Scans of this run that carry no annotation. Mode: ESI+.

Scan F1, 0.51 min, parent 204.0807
81.035[46] 86.096[47] 111.043[48] 112.111[68] 114.066[999] 115.065[59] 131.073[55] 141.062[38] 142.063[43] 144.079[84] 149.060[39] 158.117[408] 176.107[55] 181.044[44] 184.051[47] 185.050[42] 186.069[47] 190.051[43]

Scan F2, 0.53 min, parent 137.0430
82.054[48] 83.046[42] 94.037[57] 95.025[93] 113.034[61] 113.074[50] 119.065[74] 122.046[99] 124.037[76] 126.062[42] 137.045[999]

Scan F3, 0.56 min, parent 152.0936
74.970[120] 87.006[82] 89.061[999] 97.064[140] 107.070[152] 108.045[72] 129.017[72] 130.084[85] 133.031[50] 133.075[60] 136.067[50] 149.033[90] 150.026[60]

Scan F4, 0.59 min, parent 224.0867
122.061[56] 136.079[40] 151.072[35] 162.054[188] 176.073[35] 178.086[765] 178.119[39] 179.089[42] 179.117[40] 180.064[54] 193.057[33] 205.039[34] 206.080[142] 206.119[58] 207.063[40] 207.079[62] 209.042[44] 224.090[999]

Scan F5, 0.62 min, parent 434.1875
166.088[30] 169.096[67] 171.109[43] 196.105[31] 201.070[85] 255.084[34] 257.208[34] 265.096[32] 290.175[34] 311.240[39] 323.163[78] 329.073[58] 340.138[38] 392.182[32] 392.200[34] 416.185[44] 432.172[41] 434.188[999]

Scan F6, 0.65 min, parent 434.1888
120.082[37] 166.082[61] 168.063[40] 169.097[73] 170.092[40] 182.077[36] 201.073[39] 211.104[37] 257.196[34] 269.110[43] 374.170[43] 392.180[32] 415.189[34] 416.176[64] 417.171[30] 432.137[36] 432.187[42] 434.188[999]

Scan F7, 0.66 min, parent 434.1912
120.078[40] 159.059[34] 166.084[159] 169.095[40] 201.068[61] 205.099[36] 216.094[36] 252.074[34] 258.117[33] 266.100[37] 269.115[95] 272.138[51] 393.193[46] 417.170[32] 432.118[38] 432.169[42] 432.211[57] 434.190[999]

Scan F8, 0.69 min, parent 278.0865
123.043[100] 150.063[90] 158.058[92] 162.094[151] 175.034[87] 188.057[113] 203.090[93] 204.089[415] 205.090[97] 214.068[246] 217.099[124] 218.082[87] 218.106[87] 232.082[460] 260.078[267] 261.086[150] 276.125[208] 278.090[999]

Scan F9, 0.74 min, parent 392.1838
120.080[338] 136.076[82] 142.058[70] 152.060[66] 166.085[999] 169.021[68] 169.103[100] 194.087[62] 209.093[232] 221.015[90] 225.083[64] 227.104[347] 228.104[88] 247.930[62] 271.063[80] 346.158[74] 390.168[195] 392.188[291]

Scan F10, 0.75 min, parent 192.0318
86.059[244] 101.057[223] 104.999[223] 108.045[244] 116.968[308] 125.080[266] 129.020[255] 132.077[468] 133.082[287] 139.088[351] 143.972[276] 146.026[999] 146.093[319] 147.055[223] 149.084[436] 163.008[372] 164.129[244] 165.048[255]

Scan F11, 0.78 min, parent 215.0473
110.061[46] 116.071[145] 117.074[51] 119.017[388] 125.070[350] 126.052[44] 128.071[47] 136.038[52] 141.068[70] 142.091[48] 151.052[110] 169.060[999] 170.066[114] 192.127[71] 197.084[72] 198.070[76] 200.095[47] 215.046[596]

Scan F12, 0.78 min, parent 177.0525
79.000[509] 81.032[528] 84.960[434] 92.952[490] 106.994[773] 107.070[415] 108.078[452] 121.075[434] 131.045[999] 137.058[471] 150.092[509] 156.027[735] 158.963[471] 158.991[528] 161.053[584] 163.061[471] 169.057[415] 175.047[547]

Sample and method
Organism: Homo sapiens
Instrument: maXis impact HD
Preparation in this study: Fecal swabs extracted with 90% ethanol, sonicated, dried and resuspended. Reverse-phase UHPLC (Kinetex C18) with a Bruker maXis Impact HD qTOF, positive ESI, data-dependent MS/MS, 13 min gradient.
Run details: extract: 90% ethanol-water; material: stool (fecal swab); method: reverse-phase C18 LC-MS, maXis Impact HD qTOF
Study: American Gut Phase 1 - Metabolomics
MassIVE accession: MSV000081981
